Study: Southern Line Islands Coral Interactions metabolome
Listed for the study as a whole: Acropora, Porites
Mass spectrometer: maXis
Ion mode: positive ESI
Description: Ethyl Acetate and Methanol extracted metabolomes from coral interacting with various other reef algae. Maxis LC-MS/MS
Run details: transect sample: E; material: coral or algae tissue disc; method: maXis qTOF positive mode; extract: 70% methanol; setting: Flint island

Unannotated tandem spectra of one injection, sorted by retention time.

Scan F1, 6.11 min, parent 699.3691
107.9656[0.18]
135.0510[0.17]
233.1526[0.18]
306.8440[0.19]
355.2045[0.25]
408.3040[0.16]
429.2494[0.18]
437.1967[1.00]
450.8243[0.16]
451.8560[0.18]
480.9345[0.21]
493.1848[0.19]
495.9157[0.19]
579.1002[0.16]
638.9359[0.17]
664.8561[0.20]
670.1370[0.16]
699.3600[0.95]

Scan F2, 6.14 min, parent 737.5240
275.1218[0.82]
278.9014[0.50]
289.1583[0.79]
359.2254[0.68]
393.2156[0.52]
413.2653[0.50]
430.4209[1.00]
437.2011[0.79]
438.0396[0.52]
508.3941[0.58]
522.8013[0.79]
535.2756[0.63]
557.4608[0.65]
579.9766[0.65]
584.2551[0.55]
608.3259[0.58]
652.1792[0.81]
691.1498[0.56]

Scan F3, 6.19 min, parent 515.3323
104.1059[0.16]
109.0998[0.08]
121.1067[0.08]
125.0003[0.09]
175.1195[0.11]
184.0735[1.00]
185.0768[0.11]
186.1334[0.10]
211.0960[0.08]
238.1539[0.08]
258.1145[0.08]
259.2051[0.12]
261.2213[0.09]
280.1317[0.09]
300.9249[0.09]
320.1852[0.08]
443.8575[0.08]
512.3559[0.12]

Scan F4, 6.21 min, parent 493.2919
79.8867[0.27]
123.0837[0.34]
145.1021[0.41]
151.1119[0.27]
161.1427[0.29]
171.1207[0.26]
184.0757[1.00]
186.0627[0.30]
212.1701[0.29]
225.1356[0.32]
233.1767[0.31]
243.1276[0.28]
263.1557[0.30]
278.1474[0.33]
279.0842[0.36]
290.0050[0.27]
325.1580[0.30]
342.8193[0.37]

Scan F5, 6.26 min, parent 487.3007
123.0462[1.00]
133.0668[0.98]
135.1064[0.85]
143.0674[0.75]
159.0023[0.81]
189.0200[0.85]
235.0953[0.81]
251.2002[0.81]
281.0995[0.83]
289.1462[0.81]
290.1610[0.79]
291.1445[0.70]
291.9912[0.92]
309.2050[0.70]
324.0895[1.00]
387.2200[0.85]
394.8315[0.72]
410.8493[0.70]

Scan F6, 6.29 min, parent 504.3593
91.0515[0.42]
104.1077[1.00]
110.1041[0.36]
184.0742[0.43]
185.0786[0.39]
204.1135[0.49]
223.9785[0.36]
233.0522[0.36]
238.1416[0.36]
261.0647[0.40]
282.1684[0.37]
305.1762[0.45]
330.2781[0.82]
355.8386[0.37]
361.2841[0.39]
372.8840[0.39]
447.8499[0.52]
502.2827[0.38]

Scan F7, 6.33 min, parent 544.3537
104.1057[0.30]
120.9708[0.17]
123.0836[0.15]
167.1396[0.15]
184.0746[1.00]
185.0786[0.16]
205.1523[0.13]
235.1286[0.16]
267.1435[0.15]
275.1611[0.13]
280.1023[0.14]
286.3187[0.13]
310.1854[0.14]
392.8324[0.15]
395.4773[0.16]
416.3658[0.17]
496.3181[0.16]
503.2682[0.19]

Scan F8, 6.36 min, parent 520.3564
67.9213[0.20]
98.9807[0.18]
104.1045[0.36]
184.0723[1.00]
189.0911[0.22]
223.0857[0.18]
232.9245[0.19]
242.2935[0.19]
251.1308[0.21]
260.0333[0.21]
289.2057[0.18]
324.1503[0.18]
368.3701[0.25]
371.1640[0.17]
390.1903[0.22]
395.4842[0.21]
407.1703[0.19]
435.2614[0.18]

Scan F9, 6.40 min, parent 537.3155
111.0456[0.73]
133.1010[0.84]
159.1151[0.78]
184.0832[0.90]
185.0755[0.80]
187.9677[1.00]
207.1383[0.98]
231.0507[0.75]
242.2839[0.76]
269.1263[0.76]
273.1014[0.98]
289.1443[0.76]
335.1530[0.82]
374.1141[0.73]
407.1617[0.75]
447.2006[0.82]
463.1573[0.94]
497.2096[0.80]

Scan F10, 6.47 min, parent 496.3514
88.0045[0.13]
91.0533[0.14]
97.0280[0.12]
125.0033[0.13]
161.1350[0.14]
167.1062[0.11]
173.0945[0.11]
184.0739[1.00]
201.0622[0.14]
208.1680[0.11]
232.0261[0.11]
263.1555[0.11]
274.1321[0.12]
297.1044[0.12]
313.2742[0.11]
336.7547[0.12]
413.2730[0.11]
452.9856[0.11]

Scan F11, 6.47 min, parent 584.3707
72.0045[0.15]
154.1262[0.17]
242.2798[0.14]
289.1638[0.16]
301.1490[0.19]
304.1648[0.17]
312.9081[0.16]
319.1208[0.15]
425.2601[0.14]
440.9642[0.15]
453.7823[0.16]
471.9196[0.19]
512.4856[0.16]
525.2833[1.00]
526.2885[0.21]
535.1278[0.14]
543.1504[0.14]
581.3570[0.23]

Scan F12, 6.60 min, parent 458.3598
132.0994[0.18]
135.1117[0.23]
140.1491[0.17]
158.1199[0.21]
161.1298[0.18]
175.0032[0.22]
185.0809[0.20]
235.1254[0.18]
243.2886[0.23]
262.9423[0.20]
286.1970[1.00]
326.1848[0.19]
336.9699[0.18]
342.2638[0.46]
399.2765[0.23]
401.2874[0.17]
419.2484[0.20]
438.2013[0.21]

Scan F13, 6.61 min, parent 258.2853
117.0667[0.19]
130.0462[0.20]
131.0855[0.18]
136.9335[0.20]
156.0773[0.35]
157.0852[0.17]
158.0971[0.19]
168.0024[0.17]
171.1060[0.36]
172.1073[0.90]
184.0910[0.17]
184.1163[0.30]
202.9939[0.16]
207.0749[0.17]
215.9871[0.17]
241.1633[0.19]
253.9449[0.20]
256.2039[1.00]

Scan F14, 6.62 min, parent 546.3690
104.1055[0.14]
149.1338[0.08]
155.0737[0.07]
163.0121[0.08]
166.0604[0.08]
179.0998[0.07]
184.0733[1.00]
185.0761[0.18]
259.1186[0.08]
279.1955[0.17]
280.1867[0.09]
300.9411[0.08]
304.1984[0.08]
363.2859[0.14]
389.8551[0.09]
393.4156[0.10]
542.8430[0.08]
544.3218[0.08]

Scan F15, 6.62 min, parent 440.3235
109.1006[0.11]
112.1156[0.10]
135.0828[0.11]
149.0973[0.10]
155.0087[0.27]
219.0900[0.12]
242.3020[0.12]
248.1364[0.21]
252.1119[0.10]
266.1467[0.12]
266.2831[1.00]
267.2862[0.39]
268.2874[0.15]
284.2904[0.25]
317.9195[0.11]
345.8800[0.14]
365.2639[0.11]
437.2097[0.10]

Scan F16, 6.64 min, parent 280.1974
119.0890[0.12]
136.9334[0.25]
149.0235[0.37]
150.0948[0.20]
152.1042[0.15]
168.0324[0.13]
174.9422[0.13]
178.1266[0.28]
181.9507[0.14]
182.1145[0.12]
190.0445[0.14]
190.1048[0.12]
194.0798[0.24]
195.0896[0.20]
224.1284[1.00]
225.1248[0.25]
240.9443[0.13]
244.9804[0.15]

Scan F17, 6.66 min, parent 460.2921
103.0149[0.26]
108.0918[0.19]
145.9986[0.23]
176.9924[1.00]
179.0125[0.21]
183.1127[0.18]
230.1380[0.44]
249.1164[0.26]
286.1969[0.40]
290.0933[0.23]
342.2601[0.76]
343.2661[0.21]
347.1446[0.20]
359.0823[0.24]
415.2423[0.19]
417.2409[0.89]
418.2410[0.41]
419.2563[0.19]

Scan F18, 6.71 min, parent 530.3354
104.1084[0.47]
107.0905[0.33]
127.9557[0.31]
131.0883[0.40]
155.0098[0.28]
221.1725[0.25]
249.1823[0.26]
258.2743[0.30]
267.2819[0.34]
331.0018[0.34]
366.1313[0.35]
389.3071[1.00]
390.3303[0.25]
395.1954[0.27]
422.9469[0.24]
429.3646[0.28]
505.3293[0.29]
528.3429[0.25]

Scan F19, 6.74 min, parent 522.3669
104.1078[0.23]
132.1042[0.18]
184.0732[1.00]
241.0064[0.30]
264.9636[0.18]
266.2816[0.30]
284.2926[0.21]
333.1706[0.18]
393.7406[0.19]
415.1852[0.30]
433.0759[0.19]
433.2019[0.20]
451.2100[0.19]
463.1922[0.20]
476.2491[0.40]
494.2517[0.28]
506.3452[0.20]
507.2162[0.27]

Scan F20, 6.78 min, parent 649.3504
131.0836[0.15]
155.0096[0.25]
155.0592[0.15]
161.1401[0.17]
191.0722[0.16]
193.0830[0.16]
203.0569[0.17]
240.9229[0.17]
249.1853[0.15]
250.1822[0.17]
293.0531[0.23]
299.1423[0.15]
347.1851[0.14]
347.2407[0.15]
389.3044[1.00]
390.3116[0.40]
445.2682[0.25]
594.3575[0.14]

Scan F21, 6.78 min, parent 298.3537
104.1095[0.48]
117.0648[0.51]
118.9197[0.71]
130.9993[0.47]
131.0403[0.52]
136.9319[0.47]
140.0011[0.50]
153.9361[0.48]
156.1686[0.51]
184.2071[0.51]
198.1268[0.56]
210.9696[0.80]
212.9709[1.00]
214.0004[0.53]
224.0618[0.48]
240.1297[0.52]
241.0040[0.81]
298.3508[0.86]

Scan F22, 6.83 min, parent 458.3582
103.9665[0.21]
133.0667[0.17]
197.0218[0.21]
221.1162[0.16]
230.1360[0.91]
232.1536[0.18]
286.1983[0.89]
289.9440[0.19]
290.1532[0.20]
291.1585[0.19]
310.2102[0.21]
315.1690[0.16]
339.1441[0.18]
341.0233[0.22]
342.2639[1.00]
343.2695[0.42]
371.2368[0.19]
371.3097[0.18]

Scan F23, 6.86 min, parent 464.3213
95.0813[0.21]
193.9607[0.20]
196.1148[0.19]
204.1018[0.19]
205.0811[0.19]
213.1190[0.19]
218.0224[0.20]
261.1609[0.26]
262.0236[0.22]
289.1277[0.23]
292.3004[1.00]
295.9597[0.19]
313.1968[0.22]
345.6588[0.22]
350.9742[0.22]
401.3716[0.21]
412.2824[0.21]
419.1801[0.26]

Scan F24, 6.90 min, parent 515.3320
104.1060[1.00]
121.0609[0.72]
132.1067[0.49]
187.0770[0.47]
216.2690[0.63]
221.0781[0.57]
223.0980[0.55]
247.1290[0.51]
251.1249[0.85]
257.1532[0.54]
261.0521[0.47]
261.1164[0.61]
361.1751[0.50]
374.2038[0.58]
394.8636[0.63]
407.3235[0.65]
448.2758[0.49]
512.2615[0.51]

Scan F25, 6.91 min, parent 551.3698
99.0462[0.40]
104.1067[0.37]
123.1237[0.38]
184.0750[1.00]
189.1680[0.40]
205.1129[0.39]
209.0884[0.45]
237.1018[0.36]
244.1438[0.44]
289.1418[0.44]
309.1390[0.37]
357.2633[0.45]
357.4289[0.38]
367.1379[0.47]
371.2183[0.40]
381.1349[0.38]
396.0669[0.49]
536.2899[0.36]

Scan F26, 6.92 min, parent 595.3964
120.9678[0.49]
165.0919[0.46]
208.0017[0.77]
250.1700[0.46]
282.0357[0.48]
307.2172[0.62]
316.1546[0.51]
334.2848[0.47]
352.1914[0.59]
360.7211[0.48]
471.2961[0.56]
491.2454[0.93]
509.2605[0.90]
509.2662[1.00]
510.2618[0.53]
535.2837[1.00]
536.2833[0.62]
593.3439[0.54]

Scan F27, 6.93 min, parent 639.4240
123.0838[0.57]
193.0833[0.68]
228.1080[0.56]
245.1523[0.53]
283.1657[0.56]
286.3081[0.57]
292.8934[0.59]
302.8478[0.53]
349.1708[0.64]
350.1996[0.68]
361.1862[0.55]
363.2142[0.56]
365.1351[0.80]
366.1454[1.00]
400.3879[0.53]
429.2989[0.64]
576.3113[0.68]
610.4096[0.52]

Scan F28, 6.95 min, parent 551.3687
104.1066[0.39]
110.0728[0.38]
135.0394[0.39]
135.0811[0.36]
137.0964[0.39]
184.0717[1.00]
249.0663[0.43]
261.1034[0.39]
267.0870[0.35]
279.1572[0.38]
280.1595[0.44]
303.8461[0.36]
331.1686[0.45]
333.9016[0.42]
365.1194[0.42]
488.4229[0.37]
493.1451[0.47]
543.1235[0.42]

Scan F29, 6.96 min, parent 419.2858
127.0389[0.96]
149.0253[0.84]
165.1288[0.82]
173.9967[0.80]
213.1223[0.86]
226.9492[0.84]
242.1234[0.90]
253.1727[0.92]
263.0753[0.84]
299.8661[0.90]
306.1855[0.82]
308.8659[0.96]
310.9156[1.00]
315.2507[0.86]
377.1741[0.86]
380.2261[0.98]
401.2730[0.92]
417.2891[0.90]

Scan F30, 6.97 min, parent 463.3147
108.9584[0.66]
111.0395[0.91]
153.0879[0.68]
194.1160[0.60]
197.1336[0.85]
200.0984[0.59]
258.1847[0.81]
292.2993[0.81]
293.3132[0.76]
329.1647[0.65]
337.1641[1.00]
362.0601[0.65]
380.8080[0.82]
383.1564[0.65]
396.3752[0.60]
402.2574[0.84]
405.2248[0.59]
461.2707[0.69]

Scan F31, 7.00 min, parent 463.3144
163.0760[0.50]
220.1286[0.63]
221.7557[0.56]
227.1677[0.54]
269.1559[0.50]
288.1503[0.56]
291.0360[0.55]
314.9815[0.67]
333.2393[0.59]
337.1661[0.90]
347.2108[0.55]
374.9232[0.56]
376.1188[0.55]
382.1526[0.52]
405.2284[0.71]
406.2166[0.55]
460.2349[0.57]
461.2868[1.00]

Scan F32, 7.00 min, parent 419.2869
71.9791[1.00]
127.0341[0.63]
166.9879[0.72]
173.0970[0.63]
175.0323[0.70]
184.0724[0.61]
217.0419[0.63]
217.8872[0.83]
233.0731[0.59]
293.1211[0.61]
296.8882[0.61]
301.1075[0.75]
323.1475[0.65]
326.1742[0.72]
343.1876[0.65]
372.3532[0.58]
400.2915[0.61]
415.9476[0.75]

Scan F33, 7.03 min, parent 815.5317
221.0804[0.61]
226.9396[0.77]
252.9789[0.61]
289.2256[0.66]
381.1532[0.73]
389.3136[0.66]
394.3327[0.66]
409.9455[0.66]
420.1878[0.75]
506.3042[0.66]
526.2875[0.82]
564.2850[0.66]
585.8332[0.70]
650.8726[0.71]
666.9860[0.66]
701.8588[0.66]
721.8832[1.00]
752.3034[0.63]

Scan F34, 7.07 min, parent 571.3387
109.1018[0.08]
121.1031[0.07]
155.0147[0.08]
181.0557[0.07]
184.0699[0.12]
193.1578[0.07]
200.1237[0.08]
290.1552[0.07]
291.2324[0.15]
292.2299[0.07]
293.1718[0.61]
293.2440[0.13]
294.1761[0.14]
301.1397[1.00]
302.1462[0.15]
303.1488[0.07]
474.7821[0.07]
483.2354[0.08]

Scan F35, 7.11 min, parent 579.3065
97.0672[0.07]
121.0627[0.07]
141.0485[0.08]
173.0163[0.06]
187.1500[0.07]
258.2772[0.08]
293.1449[0.07]
293.1759[0.10]
301.1402[1.00]
302.1480[0.34]
303.1438[0.10]
305.1235[0.06]
307.1391[0.06]
309.2001[0.06]
376.1998[0.06]
420.8900[0.08]
515.0297[0.08]
542.8533[0.08]

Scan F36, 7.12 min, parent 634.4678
160.1763[0.39]
227.9512[0.38]
235.0828[0.37]
237.1088[0.36]
247.2051[0.40]
273.2298[0.36]
289.2561[0.52]
291.2305[1.00]
309.2046[0.57]
335.2564[0.38]
359.1873[0.43]
363.2157[0.90]
365.0691[0.37]
365.2440[0.49]
369.1724[0.46]
432.2846[0.36]
477.3220[0.37]
632.4713[0.41]

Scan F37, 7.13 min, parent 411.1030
133.1056[0.49]
136.9726[0.49]
139.0864[0.60]
140.1447[0.46]
176.0977[0.48]
193.0552[0.47]
247.2066[0.46]
275.0917[1.00]
283.1450[0.53]
291.2295[0.47]
292.0521[0.55]
301.1445[0.71]
301.1938[0.57]
351.2537[0.43]
352.8707[0.56]
371.1559[0.63]
405.2684[0.42]
409.2769[0.48]

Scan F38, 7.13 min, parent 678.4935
133.0864[1.00]
184.0724[0.56]
226.9457[0.54]
261.1671[0.57]
270.3101[0.85]
326.1669[0.50]
341.9792[0.52]
359.2589[0.63]
377.2505[0.51]
385.1856[0.50]
390.2332[0.54]
392.3276[0.55]
394.2142[0.48]
406.2484[0.47]
447.3101[0.43]
557.3379[0.47]
565.9317[0.45]
636.4618[0.47]

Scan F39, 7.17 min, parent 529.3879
53.9316[0.88]
121.0823[0.74]
123.1276[0.93]
155.0094[1.00]
161.1070[0.98]
183.0664[0.86]
195.1040[0.79]
263.1196[0.84]
331.1277[0.74]
343.0544[0.81]
347.1028[0.78]
370.7453[0.83]
406.4227[0.81]
415.8456[0.90]
450.4891[0.79]
454.8846[0.81]
494.3951[0.78]
526.3328[0.84]

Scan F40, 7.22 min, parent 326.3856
113.0896[0.33]
118.9177[0.35]
119.0870[0.35]
123.0838[0.36]
144.0571[0.29]
145.1030[0.33]
165.0955[0.30]
166.9496[0.40]
175.8736[0.32]
184.2057[0.43]
186.2230[1.00]
203.1109[0.27]
203.1336[0.29]
231.8597[0.33]
253.1567[0.33]
286.3064[0.27]
311.2419[0.30]
321.2153[0.30]

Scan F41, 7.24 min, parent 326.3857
98.9728[0.33]
107.0854[0.39]
119.0815[0.39]
119.0851[0.45]
128.0435[0.38]
158.1915[0.41]
173.1471[0.36]
180.0953[0.39]
181.9510[0.52]
184.2047[0.43]
186.2223[1.00]
187.2156[0.33]
205.1697[0.53]
221.9369[0.33]
223.1393[0.39]
263.1107[0.34]
263.9152[0.36]
289.1957[0.37]

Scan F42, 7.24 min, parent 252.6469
99.0441[0.34]
111.9664[0.30]
118.9215[0.33]
120.9272[0.31]
121.0980[0.36]
124.0151[0.35]
136.9314[1.00]
140.9282[0.34]
154.9416[0.61]
172.9507[0.33]
174.9457[0.32]
189.0474[0.29]
207.1472[0.32]
225.9517[0.30]
231.0149[0.33]
231.0481[0.30]
232.1325[0.46]
236.0638[0.36]

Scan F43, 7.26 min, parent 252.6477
107.0512[0.35]
109.0310[0.46]
118.9219[0.76]
121.0627[0.39]
128.0636[0.40]
136.9305[1.00]
141.0367[0.52]
153.0557[0.44]
154.9387[0.38]
167.0316[0.51]
174.0988[0.41]
182.1172[0.49]
185.0160[0.37]
185.0431[0.46]
210.9714[0.38]
241.0711[0.41]
251.0863[0.48]
251.1273[0.41]

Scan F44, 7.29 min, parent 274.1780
100.0448[0.16]
118.9195[0.29]
123.0815[0.15]
136.0820[0.13]
136.9308[1.00]
138.9668[0.22]
154.9418[0.64]
161.1300[0.15]
162.9465[0.13]
172.9570[0.23]
190.1187[0.14]
192.9572[0.24]
198.9709[0.17]
210.9726[0.22]
211.9266[0.16]
212.9826[0.26]
219.1436[0.14]
274.1816[0.15]

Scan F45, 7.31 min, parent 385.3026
107.0883[0.60]
136.9294[1.00]
149.0999[0.67]
153.0582[0.58]
154.9398[0.72]
156.9933[0.62]
167.1058[0.72]
170.9357[0.64]
180.9588[0.65]
181.0874[0.83]
187.0166[0.69]
191.1354[0.60]
192.9597[0.67]
205.0298[0.61]
244.9711[0.62]
287.0366[0.61]
324.0891[0.64]
343.2245[0.64]

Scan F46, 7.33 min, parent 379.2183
123.0396[0.44]
143.0712[1.00]
147.1020[0.48]
160.1262[0.46]
166.9572[0.53]
171.1129[0.42]
189.1623[0.44]
201.1245[0.42]
215.1404[0.60]
220.0078[0.47]
267.2071[0.44]
284.3221[0.46]
291.9164[0.59]
294.1754[0.45]
305.1656[0.57]
326.1746[0.42]
377.1622[0.49]
377.2627[0.44]

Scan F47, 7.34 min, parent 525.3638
133.0852[0.78]
134.0881[1.00]
177.0924[0.91]
191.2209[0.78]
219.8721[0.85]
285.1315[0.75]
292.1341[0.80]
293.1501[0.76]
322.1469[0.98]
349.1536[0.80]
354.2596[0.80]
370.4244[0.75]
378.1910[0.80]
402.1259[0.85]
413.2613[0.76]
464.9546[0.89]
519.5164[0.80]
523.3288[0.89]

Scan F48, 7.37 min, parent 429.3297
97.0970[0.48]
104.1109[0.58]
109.0646[0.63]
189.0615[0.49]
232.9463[0.48]
257.1183[0.53]
265.0129[0.60]
278.1414[0.57]
287.0207[0.58]
293.1664[0.52]
306.9386[0.48]
311.2910[1.00]
312.3003[0.51]
313.2365[0.70]
315.1939[0.46]
343.2809[0.69]
384.2579[0.49]
411.4556[0.51]

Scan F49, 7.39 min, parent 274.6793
104.1062[0.60]
112.9911[1.00]
113.0621[0.57]
115.9714[0.65]
118.9632[0.62]
142.0195[0.62]
157.9351[0.71]
160.0985[0.67]
160.1363[0.58]
162.9441[0.58]
165.1261[0.65]
180.9644[0.65]
183.0750[0.62]
184.0742[0.61]
190.9623[0.62]
192.9532[0.81]
202.9804[0.62]
211.9644[0.64]

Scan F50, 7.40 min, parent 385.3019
51.9422[0.68]
106.9669[0.58]
119.0891[0.58]
121.1001[0.57]
122.1075[0.67]
149.0961[0.59]
163.1143[0.58]
167.1012[0.91]
181.0510[1.00]
189.1541[0.60]
216.0990[0.96]
243.1494[0.58]
260.1104[0.60]
276.1186[0.96]
328.2172[0.88]
329.1612[0.57]
339.2248[0.72]
376.9264[0.59]

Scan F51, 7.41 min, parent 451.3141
96.0874[0.59]
110.1040[0.54]
136.9868[0.52]
151.0508[0.47]
158.0395[0.62]
204.1093[0.90]
207.0641[0.49]
227.0900[0.51]
266.7615[0.65]
269.1268[0.50]
287.1717[0.52]
309.1665[0.59]
332.1971[1.00]
415.2823[0.97]
433.2971[0.80]
434.2965[0.58]
434.3360[0.48]
451.3115[0.67]

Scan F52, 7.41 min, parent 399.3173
73.9033[0.34]
98.1054[0.45]
104.1051[0.32]
121.1045[0.44]
149.0638[0.39]
164.9215[0.40]
167.1553[0.36]
203.1761[0.32]
221.1962[0.37]
237.9389[0.38]
281.0854[0.36]
286.3090[0.43]
291.2163[0.42]
299.2354[0.47]
302.1171[0.36]
311.2920[1.00]
312.2942[0.45]
360.8947[0.40]

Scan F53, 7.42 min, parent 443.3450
88.0139[0.64]
119.0848[0.75]
123.0815[0.72]
162.1296[0.74]
175.0746[0.75]
180.1433[1.00]
181.1223[0.67]
241.1115[0.62]
263.0847[0.80]
265.1516[0.67]
273.1348[0.80]
318.9114[0.69]
376.3238[0.62]
397.2714[0.77]
401.1641[0.64]
402.2016[0.70]
426.9883[0.92]
441.3320[0.77]

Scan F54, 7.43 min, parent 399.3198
95.0853[0.64]
96.0601[0.58]
117.0713[0.72]
148.9933[0.61]
149.1313[0.65]
157.0234[0.57]
159.1153[0.59]
195.1017[0.59]
204.1219[0.62]
231.0934[0.57]
239.1900[0.71]
263.2494[0.57]
300.3657[0.58]
310.2278[0.75]
311.2955[1.00]
339.2101[0.64]
354.2108[0.67]
377.2278[0.59]

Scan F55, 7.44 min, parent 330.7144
97.1026[0.62]
104.1088[0.63]
120.0937[0.60]
183.0668[0.55]
191.0640[0.62]
213.0436[0.70]
238.1353[0.57]
268.1937[0.54]
274.7592[0.55]
275.1752[0.59]
278.1075[0.71]
281.1295[0.60]
283.2425[0.79]
284.0872[0.55]
285.2558[1.00]
293.1827[0.60]
308.6628[0.74]
329.1722[0.54]

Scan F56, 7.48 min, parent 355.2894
111.0817[0.47]
111.1191[0.50]
121.1022[1.00]
128.0907[0.53]
135.0554[0.69]
137.0928[0.92]
143.0863[0.55]
147.1139[0.98]
149.1147[0.49]
182.1164[0.57]
183.1186[0.50]
200.1292[0.50]
203.0397[0.53]
239.1929[0.60]
272.9766[0.51]
283.0815[0.48]
286.9118[0.49]
289.1987[0.52]

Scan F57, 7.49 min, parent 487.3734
109.0996[0.65]
198.0426[0.65]
199.1562[0.94]
199.8393[0.94]
209.1167[0.66]
264.1185[0.73]
297.6844[1.00]
312.1902[0.69]
313.0946[0.79]
319.1492[0.69]
332.0305[0.66]
347.1960[0.90]
377.2313[0.92]
383.1338[0.66]
385.1662[0.68]
393.3336[0.65]
399.2848[0.69]
412.1934[0.69]

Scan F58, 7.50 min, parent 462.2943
135.0044[0.36]
156.0694[0.37]
163.1141[0.38]
205.0297[0.40]
209.1387[0.36]
213.0550[0.39]
216.0968[0.63]
228.1346[0.39]
230.0384[0.35]
248.1243[0.46]
338.8897[0.42]
350.1554[0.97]
350.1882[0.37]
402.0933[0.36]
402.2651[0.56]
423.2574[0.40]
460.2661[0.78]
462.2981[1.00]

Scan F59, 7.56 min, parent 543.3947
102.0655[0.76]
108.0854[0.67]
117.0890[0.64]
157.1010[0.62]
175.1389[1.00]
218.9196[0.71]
227.7440[0.67]
261.1961[0.67]
272.3325[0.67]
289.1546[0.79]
345.1667[0.72]
368.2228[0.71]
376.2693[0.86]
396.3155[0.65]
427.3827[0.69]
430.7467[0.75]
516.9965[0.62]
541.2872[0.65]

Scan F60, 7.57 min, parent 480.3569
125.0943[0.26]
133.0849[0.29]
135.0783[0.32]
167.0263[0.28]
174.0907[0.29]
191.0994[0.30]
220.1313[0.28]
279.1934[0.26]
308.3293[1.00]
309.3342[0.55]
318.1576[0.27]
326.3464[0.34]
328.2223[0.32]
337.6972[0.29]
377.2540[0.33]
407.3020[0.28]
419.2701[0.26]
461.8943[0.30]

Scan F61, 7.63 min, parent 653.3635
117.0691[0.61]
181.1544[0.61]
239.1191[0.82]
253.0837[0.61]
341.1830[0.85]
348.2075[0.63]
376.2580[0.70]
376.3241[0.85]
561.2859[0.70]
575.3166[1.00]
576.3137[0.74]
593.3162[0.64]
610.3695[0.71]
635.3160[0.85]
635.3620[0.80]
651.2429[0.77]
651.4422[0.90]
651.4828[0.67]

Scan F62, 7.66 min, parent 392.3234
91.0552[0.11]
131.0016[0.10]
132.0859[0.18]
145.1022[0.11]
149.0213[0.19]
150.0910[0.10]
154.0547[0.14]
171.0842[0.10]
178.1174[0.11]
179.0798[0.13]
209.1505[0.16]
219.0994[0.12]
262.1784[0.66]
276.1376[0.12]
276.1938[1.00]
277.1954[0.20]
341.1813[0.15]
390.1903[0.10]

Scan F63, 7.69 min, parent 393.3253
119.0804[0.25]
144.0873[0.27]
162.1371[0.28]
175.0904[0.25]
178.0975[0.27]
179.0710[0.31]
199.1451[0.26]
241.1825[0.25]
247.0785[0.25]
248.1496[0.27]
262.1767[1.00]
276.1864[0.39]
281.1394[0.27]
283.0649[0.31]
285.1743[0.26]
306.1398[0.28]
341.1776[0.28]
348.0497[0.29]

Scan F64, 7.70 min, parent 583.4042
117.0928[0.20]
163.1550[0.22]
184.0699[0.23]
186.1239[0.47]
187.1229[0.21]
265.2228[0.29]
293.2099[0.22]
302.2096[0.54]
303.2152[0.22]
307.2053[0.21]
311.2487[0.30]
356.2402[0.21]
377.3437[0.21]
400.6623[0.24]
521.2414[0.20]
580.8539[0.25]
581.3199[0.22]
583.3964[1.00]

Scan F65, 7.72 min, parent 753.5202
341.1853[0.08]
347.1915[0.10]
374.3045[0.04]
388.2463[1.00]
388.2960[0.07]
389.2480[0.12]
392.3147[0.04]
409.1607[0.04]

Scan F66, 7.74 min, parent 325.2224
91.0534[0.41]
94.0615[0.40]
105.0678[1.00]
107.0440[0.41]
115.0538[0.68]
117.0693[0.77]
119.0863[0.45]
127.0568[0.39]
128.0626[0.46]
129.0650[0.60]
131.0860[0.66]
133.1007[0.88]
155.0886[0.67]
157.1040[0.98]
171.1196[0.40]
185.1409[0.47]
195.1491[0.39]
303.1942[0.43]

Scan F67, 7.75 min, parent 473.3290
117.0564[0.30]
133.1082[0.28]
144.0775[0.31]
165.0495[0.28]
185.0787[0.28]
186.0873[0.32]
193.0805[0.28]
221.1371[0.55]
237.0649[0.32]
271.1256[0.30]
303.2337[0.39]
341.1781[1.00]
342.1826[0.32]
357.1690[0.30]
359.1842[0.28]
407.3474[0.30]
426.2363[0.28]
438.4149[0.32]

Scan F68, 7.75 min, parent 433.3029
95.0873[0.49]
111.1109[0.43]
125.0925[0.51]
175.1459[0.44]
189.0365[0.42]
190.1546[0.41]
261.1451[0.44]
275.1205[0.41]
298.1830[0.46]
321.1440[0.46]
341.1964[0.42]
345.2265[0.43]
345.2783[0.64]
365.1763[0.41]
371.2295[0.54]
371.2986[0.45]
415.2831[1.00]
431.3603[0.46]

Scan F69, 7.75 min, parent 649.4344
183.9783[0.18]
207.0986[0.14]
208.1339[0.15]
263.1592[0.15]
291.1215[0.21]
292.1615[0.16]
302.2268[0.14]
309.1178[0.14]
309.1937[0.15]
326.2000[0.26]
347.1962[1.00]
348.1970[0.30]
367.1530[0.16]
374.3028[0.29]
635.2636[0.17]
635.3458[0.20]
636.3461[0.15]
647.3828[0.22]

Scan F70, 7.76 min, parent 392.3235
105.0701[0.09]
119.0827[0.06]
121.0995[0.11]
134.1043[0.07]
136.0737[0.07]
164.0996[0.07]
169.1032[0.06]
171.1129[0.10]
177.1304[0.08]
186.1415[0.07]
192.1338[0.09]
219.1055[0.07]
237.0832[0.07]
252.1475[0.07]
262.1775[1.00]
263.1808[0.25]
276.1931[0.10]
287.2629[0.07]

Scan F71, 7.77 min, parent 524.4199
104.1082[1.00]
113.1340[0.19]
123.1169[0.18]
125.0007[0.26]
139.1148[0.21]
166.0643[0.27]
176.9998[0.18]
184.0766[0.37]
212.0978[0.19]
227.0630[0.21]
233.1586[0.20]
262.1753[0.18]
313.1655[0.19]
319.8897[0.21]
333.1817[0.21]
379.2330[0.20]
410.8737[0.19]
522.5914[0.34]

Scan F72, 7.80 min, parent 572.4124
117.0908[0.44]
121.0605[0.45]
157.1080[0.50]
169.0802[0.45]
175.1271[0.47]
176.1030[0.51]
186.1276[0.43]
193.0857[0.49]
263.7111[0.53]
273.1640[0.51]
289.0656[0.51]
359.2967[0.56]
389.3000[1.00]
458.8245[0.44]
469.2814[0.45]
504.7695[0.56]
565.3922[0.48]
570.4004[0.59]

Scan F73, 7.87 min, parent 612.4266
140.0506[0.67]
145.9768[0.58]
157.1007[1.00]
215.1524[0.60]
223.1660[0.90]
225.0580[0.57]
244.1403[0.64]
320.2135[0.58]
359.1160[0.61]
362.2722[0.61]
381.2625[0.65]
397.2157[0.60]
445.0488[0.61]
475.2896[0.62]
553.3377[0.92]
571.2952[0.75]
609.3454[0.60]
610.3926[0.67]

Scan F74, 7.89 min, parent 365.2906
60.0383[0.40]
105.0695[0.76]
119.0876[0.41]
131.0813[0.50]
133.1079[0.52]
143.0903[1.00]
144.0855[0.40]
145.1036[0.68]
147.0873[0.46]
149.1267[0.41]
153.0236[0.41]
159.1211[0.47]
171.0762[0.39]
187.1499[0.48]
195.1253[0.55]
238.0920[0.41]
241.0524[0.47]
338.3231[0.47]
